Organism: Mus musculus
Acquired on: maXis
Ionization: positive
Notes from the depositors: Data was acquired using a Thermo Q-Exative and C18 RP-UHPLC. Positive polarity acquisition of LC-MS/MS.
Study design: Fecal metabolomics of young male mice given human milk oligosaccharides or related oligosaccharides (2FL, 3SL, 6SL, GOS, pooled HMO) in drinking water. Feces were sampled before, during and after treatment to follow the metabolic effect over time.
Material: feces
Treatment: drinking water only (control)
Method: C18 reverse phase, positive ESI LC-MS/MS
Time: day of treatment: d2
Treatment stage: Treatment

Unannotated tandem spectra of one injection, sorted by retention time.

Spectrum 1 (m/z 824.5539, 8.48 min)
mz,intensity
99.0814,2
117.0899,8
172.1028,2
173.1196,2
175.1333,4
193.1189,2
215.1486,3
233.1768,2
234.1848,3
255.1655,3
281.0499,2
313.1998,3
407.2286,5
447.2921,3
465.2640,4
494.3374,3
502.1382,2
523.3011,2
616.8334,2
620.7401,3
659.4327,2
679.4768,3
710.8130,2
720.1398,2
723.4832,2
752.1169,2
787.6093,2
788.0080,4
816.6377,2
820.5224,2
821.0196,2
822.0003,7
822.0455,4
822.5083,4
822.8360,2
824.5547,100

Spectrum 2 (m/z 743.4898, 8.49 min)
mz,intensity
87.0430,1
89.0646,1
99.0799,1
99.0970,1
108.0854,1
109.0894,1
157.1220,1
175.1378,1
186.1232,1
303.1776,1
327.6505,1
361.1896,1
362.1878,1
389.2552,2
420.2304,1
437.2777,1
505.3306,2
514.8273,1
521.3250,1
593.3564,2
651.3938,1
659.4208,1
679.4639,1
683.4650,1
684.1234,1
684.4814,1
705.0775,1
714.4794,4
714.9849,1
715.4750,1
741.1256,2
741.4434,2
743.4896,100

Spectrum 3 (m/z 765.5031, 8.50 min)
mz,intensity
87.0457,2
90.9774,2
99.0851,1
115.0759,1
117.0921,3
118.0946,1
158.1331,2
163.0988,2
175.1338,3
209.1027,1
218.9437,2
233.1765,2
249.1241,2
289.1325,2
331.2095,3
347.1707,1
389.2557,2
405.2129,2
406.2172,1
447.2933,3
493.2970,2
505.3378,2
563.3940,1
637.3797,1
667.4342,2
736.4999,3
737.0078,3
743.1494,1
743.6666,2
753.4645,2
754.4677,2
762.4682,2
763.0218,1
763.1462,1
763.4288,1
765.5038,100

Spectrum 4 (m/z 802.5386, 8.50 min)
mz,intensity
89.0584,2
99.0822,2
103.0360,2
117.0927,2
125.1000,2
151.0863,2
160.0765,2
216.0558,2
222.1380,2
253.9986,2
255.1546,2
279.2590,2
305.1584,2
373.1484,2
389.2525,4
423.1765,2
435.2224,2
447.3073,2
463.7436,2
505.3469,2
551.5045,2
621.4236,2
711.4520,2
716.7969,2
757.8253,2
765.4999,3
796.0037,2
798.5812,2
799.0084,3
800.0036,2
800.3452,2
800.4833,3
800.5180,2
800.8070,2
802.5383,100

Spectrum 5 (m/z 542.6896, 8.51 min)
mz,intensity
101.0979,16
115.0745,14
119.9707,14
134.0624,13
139.0710,14
177.0516,12
192.8365,15
203.1264,16
205.1418,14
207.1181,14
248.1335,14
256.2630,19
261.1290,14
305.1608,13
306.1652,16
313.2038,17
380.7479,16
389.2440,20
403.2447,15
425.1701,14
426.2612,13
430.7920,13
432.7459,14
444.3020,15
461.2853,15
474.4126,13
480.3080,14
493.3068,13
539.9857,14
540.3504,14
541.0022,15
542.6893,100

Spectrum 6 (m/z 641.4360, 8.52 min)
mz,intensity
99.0788,2
99.0947,1
100.0249,1
117.0906,1
133.0889,1
175.1375,1
210.1127,1
301.2106,2
313.2030,1
315.2005,1
331.2158,1
389.2519,2
390.2521,1
412.2332,1
447.2930,2
448.2926,1
505.3377,2
506.3376,1
562.3703,1
563.3778,1
565.3632,1
580.7131,1
581.3931,1
618.1581,1
621.0718,1
621.4136,1
622.4253,1
638.3840,1
638.7120,2
639.0519,1
639.3920,2
639.7601,1
641.4354,100

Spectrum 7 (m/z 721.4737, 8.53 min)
mz,intensity
89.0655,1
103.0416,1
103.0759,1
117.0925,2
133.0880,2
137.1174,1
157.1192,2
175.1331,1
232.1312,1
255.1521,2
317.1528,1
375.1954,2
389.2521,2
403.7528,1
404.2377,1
405.2418,1
433.2495,2
447.2876,3
470.2718,2
491.2817,1
509.2921,1
521.3508,1
571.3584,2
589.2828,1
637.8155,1
653.3929,2
664.1013,2
664.7592,1
665.4040,1
692.4619,3
692.9697,1
693.4581,2
699.6586,1
718.4589,2
719.4810,1
721.4727,100

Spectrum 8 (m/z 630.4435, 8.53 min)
mz,intensity
115.0735,15
117.0926,44
157.1092,14
157.1154,14
158.9646,14
175.1327,40
176.1395,15
177.1144,14
255.1542,28
313.1978,29
331.2094,60
332.2098,14
371.2395,33
389.2500,100
390.2529,31
390.7211,13
391.2581,14
415.2660,14
419.2436,23
447.2923,98
448.2943,13
449.2872,17
503.3225,18
505.3361,64
506.3325,34
545.3808,18
554.3611,15
563.3759,58
564.3419,18
564.3799,13
583.3276,19
619.3953,17
621.4177,27
622.4183,18
622.8914,15
628.6931,15

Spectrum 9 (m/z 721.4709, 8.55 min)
mz,intensity
99.0777,2
101.0972,3
103.0398,5
117.0909,5
144.0823,2
175.1333,2
233.1699,2
271.1492,2
371.2360,2
375.2140,2
389.2055,2
405.2495,2
433.2483,2
507.3009,2
521.3322,2
580.3760,2
607.3815,2
610.3818,2
619.0417,2
628.0066,2
637.4113,4
667.4181,2
670.4709,2
692.4420,2
692.4855,2
692.9691,6
693.4716,2
698.7864,4
699.1187,3
699.4509,2
706.6204,2
718.1178,3
718.4236,3
718.4923,2
719.1105,3
721.4684,100

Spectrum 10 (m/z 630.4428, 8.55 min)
mz,intensity
87.0479,22
117.0914,60
175.1339,16
233.1744,21
255.1542,16
273.1637,12
291.2123,13
301.1369,15
313.1995,25
327.2226,21
331.2081,33
332.2174,16
353.2338,12
366.1277,14
371.2426,16
375.2225,14
380.2419,12
387.2321,15
389.2486,86
390.2538,13
429.2807,12
447.2915,100
448.2961,30
484.7926,13
505.3369,55
506.3328,22
545.3678,20
561.3593,14
563.3742,41
564.3796,32
621.4187,32
622.4154,12

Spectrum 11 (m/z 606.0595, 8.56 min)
mz,intensity
117.0924,8
175.1344,6
197.1165,5
210.0403,6
279.1443,7
371.2392,8
389.2486,7
411.2363,5
429.2775,5
447.2901,6
487.3163,5
498.2908,6
506.3451,4
545.3524,5
563.3673,7
581.3588,6
603.3694,7
603.3913,5
603.4090,7
603.4487,8
603.7137,6
604.0522,10
604.3525,18
604.4014,8
606.0568,100

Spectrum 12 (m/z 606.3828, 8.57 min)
mz,intensity
210.0449,4
261.1680,4
313.1920,10
331.2057,4
371.2365,4
375.2260,5
389.2397,5
411.2467,5
447.2874,8
448.2915,4
490.8052,6
491.3062,4
505.3279,4
506.3294,4
521.3201,4
539.3058,4
597.3365,8
603.3608,4
603.6898,10
604.3529,7
604.6827,10
606.3835,100

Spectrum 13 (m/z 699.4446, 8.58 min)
mz,intensity
108.0822,2
116.0721,2
117.0885,7
157.1254,3
217.1187,2
233.1675,2
240.1330,2
286.0136,2
328.0965,2
419.2565,2
477.2959,2
535.3328,2
545.3651,2
614.0509,3
615.3373,2
639.7394,2
640.0930,3
641.3981,2
644.0757,3
663.4280,2
669.4335,3
670.4495,4
670.9538,3
671.4567,5
696.4051,3
697.0745,4
697.4084,5
697.7357,4
699.4456,100

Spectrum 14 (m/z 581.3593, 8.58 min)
mz,intensity
79.0616,9
89.0555,8
117.0885,10
133.0877,7
144.0750,7
157.1196,10
188.0995,12
301.1392,12
301.2074,11
313.1964,10
327.2205,7
331.2118,7
389.2442,17
421.2421,8
447.2842,8
461.2637,8
465.2524,10
469.2863,8
483.2809,10
487.3104,9
518.8331,7
562.3523,9
563.3679,17
567.3265,7
579.3438,10
581.3615,100

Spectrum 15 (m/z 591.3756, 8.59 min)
mz,intensity
117.0895,9
118.0940,6
124.0831,6
133.0845,8
331.2025,9
389.2413,13
401.2365,7
407.1772,5
412.8311,6
431.2715,6
437.2224,7
438.2853,5
476.2743,7
505.3264,10
509.2847,7
553.3120,6
563.3282,6
563.3763,5
581.3036,6
587.9432,5
588.6841,15
589.0233,8
589.3536,11
589.4197,6
589.6757,14
591.3747,100

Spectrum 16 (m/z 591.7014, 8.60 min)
mz,intensity
99.0800,4
133.0798,5
166.1227,4
175.1299,8
176.1284,5
255.1491,5
323.1595,5
331.1926,5
389.2048,5
393.1874,4
407.1860,5
411.2314,4
437.2226,5
440.2483,6
447.2849,8
495.2566,6
505.3230,8
549.3386,5
553.2903,5
567.0160,4
575.3618,4
588.6726,9
590.0358,7
591.6996,100

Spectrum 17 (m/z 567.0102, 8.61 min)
mz,intensity
90.9770,8
108.0828,7
117.0885,9
133.0816,12
158.9591,8
168.0602,7
175.1321,12
188.1051,7
226.9475,13
319.1261,8
320.1291,8
329.1865,9
331.1979,7
349.1692,9
364.2183,7
371.2296,7
377.1731,7
380.7338,7
389.2364,19
432.2255,7
463.2685,9
493.2311,7
519.3784,7
523.2903,10
536.0921,7
545.3464,10
562.0219,8
567.0096,100

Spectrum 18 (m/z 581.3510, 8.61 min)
mz,intensity
115.0716,21
117.0862,19
177.1112,14
313.1893,24
321.1864,13
324.1824,18
331.2015,31
366.2051,13
371.2307,17
372.2404,14
380.2297,18
382.8313,15
389.2390,39
390.8425,14
393.1963,19
394.1930,17
440.2467,14
447.2801,28
451.2373,16
454.7760,15
498.2972,16
498.7903,17
505.3213,18
506.3208,19
527.3008,23
556.3292,15
563.3546,22
567.3240,16
579.3348,21
581.3508,100

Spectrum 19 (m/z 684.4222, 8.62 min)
mz,intensity
117.0869,7
134.0873,5
143.0581,7
157.1236,5
166.0847,8
215.1342,8
224.0538,6
233.1660,9
371.2282,7
375.2196,9
389.2032,5
404.2216,8
433.7436,6
491.3013,6
493.2864,5
505.2789,10
506.3010,5
621.3621,5
624.7230,8
629.4050,6
631.2147,5
636.3945,6
637.3833,7
648.8993,7
669.3713,5
680.3873,5
682.3794,10
682.7105,7
684.4210,100

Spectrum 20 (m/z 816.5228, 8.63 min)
mz,intensity
87.0440,2
117.0535,1
117.0906,4
117.1095,1
144.0781,2
147.0667,2
157.0996,1
157.1201,2
173.1004,2
175.1320,2
186.1206,1
233.1730,2
244.1620,1
262.0600,1
273.1586,1
291.2118,2
351.8689,1
389.2441,1
390.2432,2
392.1796,2
423.6759,2
447.2934,2
449.2295,2
463.2542,2
487.3214,2
507.2621,1
565.3465,1
620.7225,2
683.0588,1
739.4331,2
751.4506,1
787.5146,3
788.5231,2
792.4409,1
797.4724,2
816.5206,100

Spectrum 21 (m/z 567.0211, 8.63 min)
mz,intensity
89.0581,45
117.0903,77
133.0866,40
175.1311,39
226.9500,47
255.1565,34
319.1313,44
331.2047,51
349.1827,53
371.2351,58
377.1718,31
389.2406,68
389.7282,32
390.2488,31
418.2531,38
433.2710,30
445.2710,38
447.2855,64
448.2903,46
465.2606,32
475.2792,27
476.2959,43
490.3003,27
505.3282,60
547.3503,37
563.3640,32
564.3847,41
567.0171,100

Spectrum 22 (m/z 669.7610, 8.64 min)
mz,intensity
117.0913,8
133.0859,9
157.1158,4
175.1303,7
177.1093,4
186.1182,4
221.1403,4
254.0733,4
437.2301,4
439.7885,5
440.2556,6
447.2798,5
576.6979,4
592.5463,4
610.0594,5
610.3915,5
615.0723,4
653.4043,4
663.1307,4
665.0671,4
666.7415,4
667.0653,5
667.3998,8
667.7161,26
668.0555,11
669.7599,100

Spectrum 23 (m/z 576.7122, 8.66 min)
mz,intensity
103.0420,4
117.0937,4
295.1489,4
303.1567,4
313.1950,6
331.2062,4
349.1854,4
363.1600,4
373.2350,6
389.2423,5
389.2554,4
389.7336,5
393.2066,5
407.2269,7
445.2829,4
451.2553,4
504.5719,4
509.3012,4
523.3218,7
567.3391,7
574.4581,4
576.7119,100

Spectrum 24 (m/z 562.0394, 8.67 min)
mz,intensity
89.0575,5
97.0252,5
97.0653,5
117.0934,5
133.0901,7
150.1396,6
158.9591,7
240.9268,6
255.1553,7
291.2141,7
300.8825,6
305.1604,6
319.2416,5
327.2223,5
349.1852,5
354.2280,5
363.1972,7
389.2538,6
407.2290,10
425.7645,5
435.2482,5
454.2855,6
456.7704,5
505.3335,14
556.5981,5
559.3367,8
562.0350,100

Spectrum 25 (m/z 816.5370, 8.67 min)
mz,intensity
51.0762,3
87.0418,3
99.0831,4
115.1001,3
117.0901,6
144.0782,3
175.1339,5
186.1255,3
193.1476,3
233.1773,3
332.7003,3
334.1638,3
389.2589,5
435.2513,3
446.2902,3
447.2939,3
447.6604,3
507.2880,3
515.1654,3
534.0149,3
561.3640,3
563.3792,4
565.3256,4
579.8165,3
621.4225,3
623.3587,3
623.4106,3
653.4054,3
677.7554,3
739.4418,5
762.4980,5
788.0137,3
797.4890,3
813.4883,3
816.5357,100

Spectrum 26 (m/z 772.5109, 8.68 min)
mz,intensity
87.0475,1
103.0397,1
117.0894,1
147.0654,1
157.1001,1
166.0907,1
175.1324,1
197.1165,1
226.9571,1
233.1777,1
240.9282,1
246.1019,1
313.1996,1
333.1869,2
361.1905,2
419.2340,1
447.2999,2
477.2699,2
491.2828,1
526.3487,1
531.3821,1
535.3087,1
565.3670,1
593.3452,2
603.4060,1
651.4114,2
679.4567,1
709.4375,1
743.5099,2
744.5053,2
747.4848,2
747.8244,2
772.5120,100

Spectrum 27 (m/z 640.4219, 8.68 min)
mz,intensity
168.1079,5
210.0420,5
271.1599,5
293.1651,5
343.2160,4
363.1593,5
366.7230,5
375.2180,4
380.7484,6
389.2487,7
419.2615,6
429.2931,5
434.2752,4
437.2475,4
507.3105,7
523.3227,4
534.3374,5
563.3715,4
637.4053,9
637.7355,4
638.0637,6
638.3823,8
638.7256,7
640.4218,100

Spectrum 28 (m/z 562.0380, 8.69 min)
mz,intensity
133.0894,8
157.1225,9
220.9340,10
240.9228,10
273.1473,6
322.2077,7
331.2105,7
372.2508,9
379.7482,7
389.2521,7
396.2381,10
425.2362,6
445.2836,9
447.2999,9
479.2960,12
490.2875,7
506.3405,8
516.8552,7
537.3293,16
539.1179,7
545.3787,7
559.3901,15
560.0237,8
560.4122,8
562.0383,100

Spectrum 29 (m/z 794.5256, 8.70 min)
mz,intensity
87.0438,4
97.0673,4
99.0799,4
108.0931,3
117.0915,8
117.1065,5
175.1363,4
186.1217,9
206.1427,3
217.0888,3
233.1755,3
261.1293,3
302.2026,3
319.1776,4
371.2405,3
389.2441,7
405.2136,3
447.2932,7
476.3072,3
493.3094,3
549.3206,3
551.3445,4
563.3987,3
603.6373,3
621.4130,4
732.4886,3
747.4960,4
747.8308,3
748.1722,3
765.5178,3
783.5217,3
791.5153,5
794.5266,100

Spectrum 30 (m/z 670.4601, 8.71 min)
mz,intensity
117.0948,1
175.1360,1
186.1247,1
332.2154,1
343.2184,1
388.2329,1
389.2527,2
447.2965,2
505.3370,1
563.3745,1
585.3985,1
586.8664,1
610.0797,1
610.4055,2
610.7423,1
615.3991,1
626.0806,1
644.9012,1
667.7426,1
668.1497,1
668.4072,1
668.7497,2
670.4610,100

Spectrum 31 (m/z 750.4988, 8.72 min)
mz,intensity
101.0621,2
108.0872,2
117.0912,3
175.1331,2
185.1982,2
186.1238,2
233.1754,3
244.1629,2
273.1726,2
331.2138,2
389.2666,2
433.2452,3
505.3428,2
563.3453,2
621.3888,2
688.4686,3
688.7914,2
692.8228,2
719.1422,2
721.4973,6
721.9919,4
722.5052,2
724.9862,2
730.4348,2
738.4871,2
743.0178,2
747.1338,2
747.4326,2
747.4910,10
747.8230,11
747.9365,2
748.1581,7
748.2982,2
748.4933,9
748.8231,2
750.4980,100

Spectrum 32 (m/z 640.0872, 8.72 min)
mz,intensity
177.1140,5
255.1558,4
349.1837,3
371.2454,4
389.2565,4
393.2115,3
447.2977,8
481.2604,4
491.3318,4
505.3401,4
513.3275,4
542.3358,5
553.3385,3
562.3785,3
583.3402,4
612.0188,3
634.5013,3
637.3937,6
637.7351,9
638.3815,11
640.0858,100

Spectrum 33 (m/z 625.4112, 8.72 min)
mz,intensity
115.0761,7
124.0021,3
133.0847,5
186.9636,4
240.9199,5
289.9467,4
308.9124,4
313.2062,4
331.2052,4
393.9697,3
447.2937,5
455.9929,4
475.9933,4
477.9933,5
505.3353,4
527.8268,5
540.0114,10
558.0263,7
563.3571,4
593.3939,5
611.3703,4
614.8696,4
622.0354,80
623.0374,31
623.3824,17
623.7089,19
625.4106,100

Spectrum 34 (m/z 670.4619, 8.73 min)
mz,intensity
117.0937,1
175.1344,1
313.2032,1
331.2136,1
389.2577,2
390.2581,1
447.2985,2
505.3403,1
563.3791,1
610.0654,1
614.7344,1
615.4012,1
621.4182,1
625.4224,1
625.7443,1
667.4108,1
667.4875,1
667.7268,1
668.0694,1
668.4119,1
668.6282,1
668.7632,1
670.4625,100

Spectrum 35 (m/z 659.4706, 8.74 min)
mz,intensity
117.0920,79
175.1353,35
186.1292,20
233.1753,24
255.1621,19
273.1675,16
313.2032,24
329.1987,15
331.2107,67
371.2422,24
387.2364,19
389.2528,100
390.2572,26
429.2914,20
445.2833,24
447.2982,100
448.2989,17
504.3309,14
505.3399,77
506.3390,27
561.3656,16
563.3818,76
564.3854,22
619.4031,29
620.4213,20
621.4225,59
622.4257,22
623.4304,14
640.0849,14
640.4168,20
640.7577,16
644.4109,15
655.7614,16
656.1087,20
656.4389,15
657.7314,31

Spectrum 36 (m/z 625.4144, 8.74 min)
mz,intensity
87.0443,4
115.0770,4
117.0905,5
133.0862,6
175.1366,4
285.9528,4
389.2530,5
393.9752,4
447.2919,8
455.9886,4
469.7965,3
477.9952,6
491.2979,4
495.2764,3
505.3419,4
527.3150,3
540.0096,6
541.0148,6
558.0247,4
600.7343,4
621.4310,3
622.0353,64
622.7164,6
623.0428,21
623.3855,11
623.7105,20
625.4119,100

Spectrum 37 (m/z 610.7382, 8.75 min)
mz,intensity
97.0674,4
103.0417,8
117.0955,6
133.0889,5
163.0942,6
175.1320,7
259.1195,4
301.1444,4
305.1591,4
346.2388,5
352.1133,4
360.1971,5
361.2266,6
389.2594,4
408.0250,4
418.7459,5
437.2417,4
447.2947,8
461.2886,4
505.3336,7
506.3420,5
507.3402,5
553.3178,5
563.3671,6
592.3720,4
607.9874,4
608.0514,9
608.3795,6
608.7211,11
609.0358,18
610.7375,100

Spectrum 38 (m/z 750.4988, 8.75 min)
mz,intensity
87.0420,2
117.0914,4
128.0527,2
191.1330,2
233.1825,4
313.2042,3
317.1009,3
317.1646,3
331.2177,2
375.2020,3
389.2524,5
405.2567,2
424.2250,2
429.1691,2
448.3182,3
563.3834,2
635.4023,2
637.4269,3
689.4448,2
693.1274,2
695.4562,2
703.4602,2
703.5864,2
703.7841,5
704.1416,5
714.4866,4
721.4944,5
721.9950,3
723.4473,3
746.8272,2
747.4785,6
747.8177,8
748.1558,10
748.4807,4
748.8058,3
750.4992,100

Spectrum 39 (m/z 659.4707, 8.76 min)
mz,intensity
115.0766,36
117.0928,84
157.1281,24
175.1345,51
186.1228,24
233.1758,28
263.1994,29
313.2015,72
331.2144,46
371.2451,42
387.2403,32
389.2541,92
390.2518,29
391.2350,24
424.1591,24
445.2785,29
446.2818,31
447.2990,94
448.2992,33
470.2988,23
487.3389,24
503.3239,34
505.3381,97
563.3839,100
564.3886,31
565.3803,23
600.0757,25
600.4044,28
611.0655,28
619.4187,35
621.4238,83
622.4269,38
656.4210,33
656.7527,40
657.3977,28
657.7339,27

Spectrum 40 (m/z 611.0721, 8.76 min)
mz,intensity
115.0778,5
133.0868,4
175.1354,4
177.1131,5
353.2076,5
375.2371,4
389.2420,6
407.1894,4
437.2401,6
447.2863,4
448.2867,4
505.3359,9
534.3358,4
563.3807,5
586.3802,5
586.7260,4
595.3699,5
608.0546,5
608.3794,9
608.7131,4
609.0339,21
609.3699,7
611.0696,100
